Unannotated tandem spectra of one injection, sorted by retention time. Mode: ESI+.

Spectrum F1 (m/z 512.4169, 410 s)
115.1094 4
127.8613 6
148.0427 4
171.0766 5
177.1096 9
205.9317 4
221.1410 12
249.1666 5
257.2458 10
265.1690 4
283.1729 5
283.2056 4
288.3297 4
301.2749 13
302.2740 5
306.8993 4
309.1909 4
327.2005 9
330.9073 4
346.2176 5
403.3153 5
439.4520 5
451.3607 8
455.2905 4
465.3913 5
489.2088 5
494.4127 4
495.3869 83
495.5523 4
496.0825 5
496.3918 24
497.3924 7
498.4056 4
509.6231 5
510.3149 7
512.4182 100

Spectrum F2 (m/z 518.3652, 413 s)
163.0129 49
193.0750 49
223.1097 51
225.1686 51
227.1141 57
239.1196 75
245.1304 49
270.8306 58
302.6985 51
311.2416 51
337.0359 47
378.7480 51
386.4717 75
438.3638 53
451.2627 72
456.3318 57
457.3161 53
466.2634 47
475.2756 51
494.8288 56
495.9983 89
501.8308 49
508.7788 69
515.2458 71
515.3713 100
516.0549 72
516.3826 79
516.4401 47

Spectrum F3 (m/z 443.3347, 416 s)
176.1694 9
203.1762 6
289.1954 10
291.1720 6
309.2188 7
329.8220 3
334.7633 9
337.2588 3
341.2950 8
346.1657 7
364.0886 6
372.2302 5
387.0666 5
388.1167 6
399.7697 5
407.3262 9
409.2686 10
409.3089 4
409.7681 7
423.3308 6
424.3511 7
439.2558 7
440.3703 3
441.3356 4
443.3328 100

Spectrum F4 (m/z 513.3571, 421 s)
150.0865 6
162.0488 5
196.1042 5
205.7691 7
209.2266 5
243.1217 6
250.8883 5
273.1810 6
283.1522 8
285.1862 5
290.1883 5
299.7418 5
317.1758 5
336.2657 4
370.2519 6
371.2515 5
373.2719 4
374.2762 6
397.2739 14
399.2934 5
400.3029 5
412.2783 5
428.2224 5
443.3285 6
455.3126 10
456.3185 5
482.2262 5
482.4710 5
494.0326 6
509.9291 6
510.3065 8
510.3585 5
511.3115 10
511.3423 12
511.8275 11
513.3537 100

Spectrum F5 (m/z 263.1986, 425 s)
112.0760 49
149.1320 33
151.8593 36
165.0905 34
197.9338 40
199.0610 35
222.1801 37
241.1209 37
245.2332 36
247.2069 41
261.1107 37
261.1449 32
263.1986 100

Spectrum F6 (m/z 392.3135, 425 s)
136.0730 25
149.0202 12
150.0936 22
177.1217 13
195.1225 23
215.7701 2
224.9984 3
233.1342 15
236.1586 17
250.1787 20
262.1799 29
263.1836 20
267.1615 13
269.2443 18
271.3122 3
287.1750 20
288.1573 8
303.2354 13
310.8835 17
330.2776 15
331.1644 14
336.1267 13
348.9746 11
370.1902 8
373.1755 15
374.2951 18
374.3206 20
377.3432 16
377.7493 4
378.3259 15
381.6896 17
390.2841 17
392.3100 100

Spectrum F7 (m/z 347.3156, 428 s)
107.0721 32
121.1047 34
133.0854 45
134.0884 45
139.1009 21
147.8104 45
151.0950 100
155.1835 59
175.9107 19
225.8532 33
235.1321 34
246.1911 27
251.1152 41
251.2477 29
267.2072 44
273.1086 38
279.8962 36
306.8088 33
316.2299 55
327.2285 45
331.2587 27
345.2424 36
347.3126 38

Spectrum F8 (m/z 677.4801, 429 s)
110.1397 5
171.0949 6
173.0975 6
221.1490 5
227.1081 5
283.1889 6
332.1468 5
347.2535 6
348.2873 9
353.0691 5
355.2559 6
359.2138 6
377.2579 6
409.1561 6
417.1620 6
435.3355 6
471.2324 10
526.2734 5
545.3642 5
557.3700 5
559.3594 5
563.3676 10
569.2975 5
576.6628 7
593.2842 5
607.2348 6
629.3256 7
660.4217 5
661.9109 5
663.9299 6
675.4039 6
675.4369 7
675.4929 6
677.4784 100

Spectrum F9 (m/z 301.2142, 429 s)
126.9919 23
150.8456 31
166.8880 35
181.1548 21
197.1283 21
216.9016 24
217.1919 26
239.1409 17
252.8718 18
259.0619 19
285.1804 30
285.2357 30
285.2626 15
286.0161 18
299.1424 28
299.2009 16
301.2102 100

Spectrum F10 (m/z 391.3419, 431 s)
133.0992 33
141.1625 35
151.0976 26
152.1048 33
163.9597 31
177.1117 31
195.1212 45
262.1657 10
267.1653 33
269.2510 24
275.1219 19
275.7892 11
278.8916 4
285.1685 16
295.2654 28
303.1839 17
323.1514 22
343.2321 28
348.3060 29
348.3357 18
363.2577 26
389.1882 21
389.2635 30
391.3368 100

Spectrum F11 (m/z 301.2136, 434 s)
84.9398 31
123.1214 26
124.9923 23
179.1750 30
227.2009 17
237.2117 20
239.1991 34
252.8367 23
260.1679 19
261.1801 13
263.1970 28
299.0560 23
301.2119 100

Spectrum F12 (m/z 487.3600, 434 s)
103.8813 15
123.8756 11
134.1158 13
171.1312 13
197.1588 15
227.1709 12
305.7426 6
315.2287 7
317.2355 12
334.0898 12
377.2077 7
378.2714 11
384.2912 12
391.1927 6
391.3383 11
402.2046 7
415.7766 4
420.1956 9
455.3429 10
459.3012 20
466.2758 12
480.0034 14
484.3256 6
485.0880 23
485.1258 13
485.1757 15
485.2590 11
485.3408 23
487.3571 100

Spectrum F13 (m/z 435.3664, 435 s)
197.2177 45
226.9552 77
299.7797 26
299.9761 29
323.1907 47
365.2633 45
367.1829 41
368.1942 58
369.3064 55
388.2268 52
397.2114 27
402.3010 47
420.3430 14
426.7779 62
429.2732 58
430.9408 23
433.3197 47
433.3736 76
433.7010 12
435.3641 100

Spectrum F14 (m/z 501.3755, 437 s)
93.9244 12
158.9623 12
187.1448 14
188.0990 17
189.1569 17
227.2549 11
232.1323 22
246.1127 12
258.0535 22
260.1679 19
261.1962 14
274.1947 11
275.1546 16
285.2690 15
288.2213 11
298.6776 22
356.1420 13
365.2613 15
396.2793 18
397.2664 15
408.9424 12
459.3055 11
459.3567 12
467.2864 12
468.3109 16
475.5096 14
483.3800 12
493.3358 29
493.8599 16
494.3459 18
496.8804 11
498.3451 12
499.1411 22
499.3636 22
501.3735 100

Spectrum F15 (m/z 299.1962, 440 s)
76.0611 7
87.0625 6
96.0895 6
97.1008 6
98.0977 5
111.0817 6
111.1174 6
135.1137 2
140.9829 3
143.1106 5
149.1395 6
162.1375 6
163.1528 5
165.9330 4
178.1724 6
179.1514 6
197.1479 5
219.2237 4
220.2140 6
225.7396 4
235.2025 5
237.2162 5
241.9656 4
253.2205 5
254.8444 4
256.2284 3
257.2297 4
261.2256 5
265.8978 5
284.2753 4
285.0846 3
289.1314 4
297.2425 6
299.1973 100

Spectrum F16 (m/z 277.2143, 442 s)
121.0434 14
122.9251 11
123.1657 22
140.9474 16
145.1008 17
185.0410 8
205.1557 14
207.1418 22
219.2029 16
257.2648 14
261.2192 11
275.1639 25
277.2136 100

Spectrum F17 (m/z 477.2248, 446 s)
123.0818 13
164.1508 10
182.1177 10
203.1792 12
222.0438 8
236.1682 10
237.1446 6
248.2972 7
255.2257 10
262.1979 9
279.0611 23
282.2754 8
283.1856 9
283.2392 7
300.2450 8
303.1246 6
303.1870 10
311.1996 8
321.2150 8
324.2685 8
326.1564 10
333.1959 8
342.2151 8
345.2038 12
353.2786 8
373.9565 10
409.2971 6
415.3713 11
437.0065 7
438.2764 15
441.3308 6
442.3315 5
474.3270 11
475.2758 9
475.3275 22
477.2247 100

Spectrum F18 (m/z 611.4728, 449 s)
122.0461 15
131.0657 16
133.0913 68
141.0844 16
155.1785 14
160.1944 15
167.1426 22
175.0775 16
177.1111 29
219.1232 21
223.1394 20
236.1494 15
259.1162 18
264.8762 15
265.1609 15
311.2135 19
319.1920 21
329.3030 14
330.3040 32
345.2370 27
349.2666 15
358.8743 16
363.7773 17
373.3409 15
415.2657 21
462.3907 15
497.3778 20
545.4189 22
575.3348 19
592.3536 23
608.3675 31
608.8394 19
609.0503 21
609.3041 17
609.4606 25
611.4700 100

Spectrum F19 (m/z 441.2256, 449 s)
121.0981 6
142.9439 14
153.0561 9
206.1346 8
228.0208 7
271.2073 8
282.2823 8
287.1852 6
297.1422 6
297.2177 6
312.6793 6
336.9702 11
355.2511 8
371.1598 7
371.2441 6
376.3773 5
378.0937 8
384.1985 7
385.1816 4
394.2655 5
400.3033 6
413.2282 4
421.3349 5
437.8347 3
438.1929 5
438.2929 7
438.3512 6
438.4012 6
439.0182 4
439.1892 4
439.3275 15
439.3769 6
441.2274 100

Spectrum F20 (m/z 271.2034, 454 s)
145.9962 27
173.1025 29
185.9460 36
188.9242 4
190.1436 23
216.0551 22
229.1942 20
237.1136 25
256.1689 3
269.1428 28
269.2245 23
271.2050 100

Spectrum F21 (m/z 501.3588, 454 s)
161.1352 39
221.0777 43
253.1596 41
259.1801 33
283.2623 46
354.3750 33
362.9196 32
379.2901 34
386.1975 41
387.4227 49
397.1910 37
411.3567 54
412.0917 61
418.8788 38
422.9866 39
430.9112 53
435.1564 36
436.1742 50
439.7061 38
473.7491 43
481.9020 36
485.3904 36
488.3767 36
490.0011 41
498.3625 35
498.9232 60
499.3679 100
499.7859 40

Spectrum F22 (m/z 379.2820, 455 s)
116.9573 10
156.0275 9
242.9196 11
243.7672 1
244.0376 3
269.7407 10
282.2616 8
286.7567 8
287.0466 10
310.9639 7
312.8268 8
313.2147 7
337.1635 9
338.1619 9
357.3072 7
357.8077 8
375.7209 4
376.3169 33
376.7207 3
377.2733 7
377.3210 35
379.2772 100

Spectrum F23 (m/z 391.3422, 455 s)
84.9654 3
107.0637 18
117.0929 17
127.1490 28
133.0895 31
135.1042 7
151.0974 22
177.1083 25
195.1226 100
197.2202 21
198.0652 11
261.2219 26
297.1591 16
302.1167 20
311.1359 24
313.2107 16
325.2121 49
328.0350 24
353.2818 22
354.2589 7
386.4283 17
387.9988 10
388.2497 22
388.2772 7
388.3949 14
389.2622 17
389.2897 22

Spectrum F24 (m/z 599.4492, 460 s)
135.0788 4
151.0510 4
206.1603 4
226.9461 4
235.0374 4
251.1561 4
264.1253 5
284.1241 3
299.1010 5
313.2110 4
317.2499 4
319.1981 11
320.2490 3
321.2445 5
325.2122 14
337.0542 4
371.2058 5
383.0480 5
405.2483 4
445.3000 5
516.3969 4
522.0811 4
524.2799 3
529.2772 12
530.2795 4
567.2667 4
567.6745 3
575.7789 4
583.0993 5
584.4794 4
585.3506 4
596.7018 3
597.2465 4
597.6161 3
597.8506 4
599.4479 100

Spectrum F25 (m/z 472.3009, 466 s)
105.0675 11
128.9530 9
135.1136 12
200.1043 16
216.9134 10
221.1816 14
226.9463 15
237.1937 10
265.2523 13
290.1747 12
293.9808 17
309.2767 15
319.9999 10
328.1364 11
346.1179 14
363.0794 10
369.2682 11
401.3116 14
405.3046 16
420.2043 11
437.2271 13
438.7725 15
449.2991 13
455.3224 14
455.3648 13
457.1546 10
470.5409 17
470.7827 12
472.2988 100

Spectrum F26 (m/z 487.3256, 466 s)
113.0559 13
139.1221 10
251.0932 9
297.3003 6
299.2906 7
313.2640 10
351.2239 6
352.9420 12
397.1996 12
405.3366 9
406.3510 8
415.4688 6
417.9675 6
419.2278 7
420.3430 7
425.3401 6
427.3497 10
430.9202 7
443.1944 6
450.2864 9
450.8445 11
452.2782 13
452.3290 7
469.3415 9
470.3380 8
484.3087 7
484.3745 6
484.4314 10
485.0887 9
485.2980 16
485.3460 36
487.3233 100

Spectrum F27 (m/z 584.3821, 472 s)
129.0546 6
177.0978 6
226.9532 9
227.0690 7
254.1392 10
265.1483 5
280.9225 9
298.1620 8
313.1791 7
327.2354 6
343.3239 6
357.3525 6
381.2270 6
513.3669 12
515.3992 6
516.4119 5
518.2815 9
541.3508 7
548.3321 6
548.7761 7
551.8576 7
553.8979 6
566.4752 7
571.3458 6
573.3884 8
573.8937 6
581.3750 6
581.8943 11
582.2439 5
582.3635 7
582.3804 6
582.8732 6
584.3780 100

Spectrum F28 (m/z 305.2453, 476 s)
100.0270 14
134.8938 8
139.1502 13
149.0980 14
179.1432 24
191.1825 3
196.1179 17
204.0680 15
221.1548 17
224.8521 14
235.1255 14
295.7372 18
305.2454 100

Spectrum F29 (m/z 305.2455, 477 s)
120.1582 18
175.1171 20
227.1472 16
289.1888 18
303.0588 6
303.1420 17
305.2464 100

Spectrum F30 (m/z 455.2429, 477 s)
95.0837 15
129.0841 17
135.0766 16
146.1073 18
149.0738 19
150.8726 17
161.1304 17
194.0359 17
199.1201 6
221.1313 9
221.8600 7
229.1523 16
257.2551 11
264.2192 6
267.1552 11
341.2805 14
375.2761 12
382.2539 10
385.1818 17
385.2404 19
388.2934 15
418.3296 17
438.3681 9
452.2949 35
453.2995 20
455.2395 100

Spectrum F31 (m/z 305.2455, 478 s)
226.9224 15
253.8414 10
301.3394 5
302.1969 21
303.1580 17
303.2392 16
305.2471 100

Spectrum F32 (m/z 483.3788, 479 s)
123.0443 7
137.8854 8
158.8873 9
176.8518 10
238.7873 7
263.9218 11
283.2294 11
291.1215 10
292.2500 7
337.3177 8
338.9463 8
365.2863 8
371.7240 7
372.2307 10
395.2823 8
413.2570 8
415.2540 7
416.3498 6
424.8643 6
450.7517 10
451.3308 8
455.2929 9
457.4145 7
479.2677 6
479.9781 7
480.3253 8
480.4361 7
480.5362 7
481.2640 7
481.2887 8
481.3602 100
483.3803 97

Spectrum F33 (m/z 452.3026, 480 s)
149.0204 18
155.1042 15
186.1037 14
199.1005 20
211.1660 22
215.1757 17
263.1366 14
311.8425 23
315.2186 14
316.2229 20
324.2041 14
328.2410 26
330.1910 20
356.1612 11
364.3586 16
366.1539 18
383.2118 7
402.7003 25
408.4158 18
410.9053 18
413.2527 14
428.1482 16
432.2101 17
439.3647 23
441.8169 19
442.8131 26
443.3997 7
449.2990 14
449.3877 16
450.2553 19
450.2717 10
450.2792 13
450.3712 15
452.3033 100

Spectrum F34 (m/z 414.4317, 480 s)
109.0999 19
127.1535 16
135.0488 7
172.9195 17
234.7996 24
310.2769 18
334.8292 16
345.2039 10
349.2764 32
349.8566 10
350.2588 27
355.9810 8
360.4371 14
366.4091 34
367.4118 18
371.0641 28
373.2489 23
375.2432 25
378.4162 23
396.4208 57
397.4206 12
397.4272 19
398.3348 10
399.3325 21
400.9050 7
412.3284 22
412.3590 12
414.4335 100

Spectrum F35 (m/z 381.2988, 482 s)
106.0735 12
147.0877 6
153.0241 7
223.1453 7
232.2477 9
253.0806 13
263.1977 6
283.2625 2
314.3285 3
315.2222 40
316.2191 11
333.1957 7
346.2139 6
346.3287 10
362.6962 7
376.4622 4
379.1858 7
379.3137 6
381.2968 100

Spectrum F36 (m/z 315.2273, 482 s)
104.0194 9
125.0904 11
149.0640 10
198.8646 5
222.9373 3
243.2085 8
251.2256 10
271.2667 15
272.2670 20
273.2712 12
291.2944 5
312.3698 9
315.2287 100

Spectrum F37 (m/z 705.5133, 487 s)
132.0998 6
173.1535 6
175.1247 5
218.2371 5
243.1275 8
251.1280 5
275.8846 5
281.2494 6
315.2358 6
335.1529 7
399.2524 5
400.2384 8
405.3521 6
430.9148 13
464.4511 6
466.8132 6
481.3604 5
498.9143 6
560.3298 7
568.2336 5
574.2082 5
579.4280 5
582.1476 6
591.3943 6
614.4354 6
635.4008 6
672.0669 7
683.4192 7
694.1165 5
702.8478 5
703.4218 5
703.4796 5
703.6082 6
703.9567 7
705.5107 100

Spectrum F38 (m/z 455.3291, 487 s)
109.0998 33
173.1313 31
173.1523 28
188.1508 23
205.0841 26
257.1941 34
278.2766 28
289.2325 31
292.2222 28
297.2175 25
298.2065 20
311.2343 26
315.1404 40
339.2278 28
353.2145 33
355.4099 28
369.2715 26
371.2361 33
375.3520 39
395.0520 18
412.1927 20
414.3736 28
431.6801 17
443.2188 23
444.3047 25
447.2841 30
453.2183 20
453.2972 79
453.3532 28
455.3321 100

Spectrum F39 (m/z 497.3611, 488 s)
147.0760 12
183.2233 10
187.1151 11
195.1326 13
226.9539 24
244.2308 10
280.2626 9
299.1631 10
303.2044 9
323.2658 9
329.3308 9
338.2686 9
374.9657 12
381.2351 15
381.2777 32
382.2842 14
383.2780 9
410.3084 9
413.3021 12
419.3683 9
423.2731 11
423.2804 9
438.6766 9
439.3176 25
440.3208 24
456.3422 9
461.4926 9
466.8268 12
474.2914 12
493.8104 13
494.3127 19
494.7449 12
495.3322 13
495.3497 17
495.3575 23
497.3577 100

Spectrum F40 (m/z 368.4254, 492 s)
87.9189 7
99.1176 1
141.9407 8
152.0828 11
212.9439 1
233.9984 6
234.1689 7
236.8476 5
252.8942 5
278.2739 2
301.1979 6
349.2689 7
354.9118 3
359.2821 7
366.1313 6
366.7905 8
368.4261 100

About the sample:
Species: Homo sapiens
MS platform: maXis
Preparation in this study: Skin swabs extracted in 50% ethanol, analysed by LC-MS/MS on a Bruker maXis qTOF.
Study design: Skin swab samples were collected from 17 facial spots of one volunteer every day for 10 days to map the skin surface chemistry over time. Beauty products used by the subject were also analysed to relate skin molecules to product exposure.
Material: facial skin swab
Time: day 5
Dataset: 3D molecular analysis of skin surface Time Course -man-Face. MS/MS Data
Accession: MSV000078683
